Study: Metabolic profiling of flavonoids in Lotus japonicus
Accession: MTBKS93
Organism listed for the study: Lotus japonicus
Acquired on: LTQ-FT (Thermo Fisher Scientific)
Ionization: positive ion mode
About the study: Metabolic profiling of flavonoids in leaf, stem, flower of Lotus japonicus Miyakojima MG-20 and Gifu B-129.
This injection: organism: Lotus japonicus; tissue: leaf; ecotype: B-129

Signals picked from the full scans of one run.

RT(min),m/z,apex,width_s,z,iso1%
35.17,376.0343,3.3e4,76,-,-
35.18,613.1672,5.5e4,20,-,-
35.18,400.0388,3.4e4,29,-,-
35.20,952.2014,4.6e4,19,-,-
35.22,905.3777,8.4e4,25,1,53
35.22,765.2291,7.1e4,9,1,41
35.22,659.0998,5.9e4,17,-,-
35.22,261.1320,3.6e4,17,-,-
35.22,631.1393,2.4e4,19,-,-
35.22,773.6939,2.1e4,10,-,-
35.23,637.1550,9.0e4,21,1,28
35.23,911.2660,6.5e4,12,1,45
35.23,958.4681,3.6e4,25,1,65
35.24,250.2105,5.6e4,14,-,-
35.24,350.1462,5.1e4,10,-,-
35.24,933.2479,3.7e4,20,1,40
35.26,464.1176,1.2e5,23,-,-
35.26,908.2575,9.0e4,15,2,90
35.26,943.2026,6.2e4,18,1,43
35.26,953.1941,5.2e4,19,1,58
35.26,768.1965,4.5e4,17,2,85
35.26,378.0312,2.8e4,45,-,-
35.26,307.5867,2.1e4,10,-,-
35.28,951.1980,1.0e5,19,-,-
35.28,647.1102,6.5e4,22,1,28
35.28,906.3104,5.0e4,10,1,55
35.28,772.6954,3.8e4,18,2,60
35.28,927.2303,3.5e4,23,-,-
35.28,1129.3514,2.2e4,8,1,58
35.29,958.9695,3.8e4,26,-,-
35.29,646.1022,3.6e4,23,-,-
35.29,376.0342,3.1e4,39,-,-
35.29,320.0837,2.6e4,12,-,-
35.29,1143.3416,2.0e4,9,-,-
35.31,316.0718,8.4e4,15,2,30
35.31,871.2934,2.1e4,6,-,-
35.32,295.2686,5.9e4,21,-,-
35.32,271.1862,3.0e4,28,-,-
35.34,321.1460,2.2e4,8,-,-
35.35,261.1320,3.3e4,8,-,-
